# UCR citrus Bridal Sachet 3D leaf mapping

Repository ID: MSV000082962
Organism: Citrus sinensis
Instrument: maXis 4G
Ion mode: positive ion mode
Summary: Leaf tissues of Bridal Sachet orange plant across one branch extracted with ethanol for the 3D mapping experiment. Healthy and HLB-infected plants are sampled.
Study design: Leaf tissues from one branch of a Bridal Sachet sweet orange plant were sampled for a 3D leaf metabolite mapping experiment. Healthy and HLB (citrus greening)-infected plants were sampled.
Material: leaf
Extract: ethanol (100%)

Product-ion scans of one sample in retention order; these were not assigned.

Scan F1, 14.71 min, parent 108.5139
                peak                   mz    RelativeIntensity
                   1               79.989                   66
                   2               85.002                   59
                   3               86.999                  625
                   4               96.005                  999
                   5               97.008                   95
                   6               98.011                   57
                   7               99.009                   80
                   8              104.016                   83
                   9              105.013                   91
                  10              106.013                   64

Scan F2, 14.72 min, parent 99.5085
                peak                   mz    RelativeIntensity
                   1               78.993                   77
                   2               84.993                   86
                   3               87.000                  999
                   4               87.975                   83
                   5               88.000                  303
                   6               92.926                   73
                   7               96.006                  594
                   8               97.006                  792
                   9               97.027                  115
                  10               98.000                  294

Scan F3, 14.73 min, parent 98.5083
                peak                   mz    RelativeIntensity
                   1               77.994                   48
                   2               87.001                  999
                   3               88.002                   97
                   4               90.944                   74
                   5               95.010                   76
                   6               96.005                  736
                   7               97.005                  105

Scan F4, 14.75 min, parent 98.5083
                peak                   mz    RelativeIntensity
                   1               87.000                  999
                   2               90.984                   32
                   3               96.006                  683
                   4               97.007                  286

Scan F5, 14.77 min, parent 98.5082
                peak                   mz    RelativeIntensity
                   1               86.002                   38
                   2               87.000                  951
                   3               88.001                   59
                   4               90.943                   49
                   5               95.007                   39
                   6               96.006                  999

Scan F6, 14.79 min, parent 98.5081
                peak                   mz    RelativeIntensity
                   1               77.995                   32
                   2               87.000                  636
                   3               88.018                   46
                   4               90.943                   81
                   5               96.005                  999
                   6               97.005                  170

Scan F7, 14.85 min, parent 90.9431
                peak                   mz    RelativeIntensity
                   1               81.931                  103
                   2               87.000                  999
                   3               88.017                  258
                   4               90.946                   63

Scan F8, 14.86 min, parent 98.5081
                peak                   mz    RelativeIntensity
                   1               77.995                   56
                   2               86.002                   45
                   3               87.000                  976
                   4               90.945                   93
                   5               95.009                   44
                   6               96.005                  999
                   7               97.006                   83

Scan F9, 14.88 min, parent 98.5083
                peak                   mz    RelativeIntensity
                   1               87.000                  999
                   2               90.944                   37
                   3               96.006                  917

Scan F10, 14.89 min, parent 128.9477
                peak                   mz    RelativeIntensity
                   1               89.936                  559
                   2               96.510                  999
                   3               98.508                  679
                   4              108.953                  679

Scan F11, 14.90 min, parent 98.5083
                peak                   mz    RelativeIntensity
                   1               77.995                   36
                   2               87.000                  999
                   3               87.060                   32
                   4               96.006                  822
                   5               97.008                   31

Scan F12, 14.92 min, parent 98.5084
                peak                   mz    RelativeIntensity
                   1               77.995                  106
                   2               87.000                  999
                   3               90.943                   50
                   4               95.010                   33
                   5               96.005                  881

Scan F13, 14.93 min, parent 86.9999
                peak                   mz    RelativeIntensity
                   1               80.008                   80
                   2               84.012                   77
                   3               86.999                  999

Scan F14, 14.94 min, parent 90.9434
                peak                   mz    RelativeIntensity
                   1               86.976                  161
                   2               87.001                  999
                   3               87.999                  201
                   4               90.944                  377

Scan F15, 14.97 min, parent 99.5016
                peak                   mz    RelativeIntensity
                   1               77.993                  123
                   2               86.006                   88
                   3               87.000                  999
                   4               89.001                  116
                   5               90.940                  151
                   6               96.004                  253
                   7               97.009                  109
                   8               97.975                   70

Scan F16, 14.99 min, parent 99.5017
                peak                   mz    RelativeIntensity
                   1               77.995                   94
                   2               82.998                   39
                   3               86.974                   39
                   4               87.001                  999
                   5               87.999                   85
                   6               88.950                   55
                   7               90.943                  100
                   8               96.006                  401
                   9               97.009                   90
                  10               97.950                   40

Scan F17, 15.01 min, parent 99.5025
                peak                   mz    RelativeIntensity
                   1               77.996                   90
                   2               78.994                   43
                   3               86.000                   57
                   4               87.000                  999
                   5               88.994                   58
                   6               90.947                   83
                   7               96.006                  219
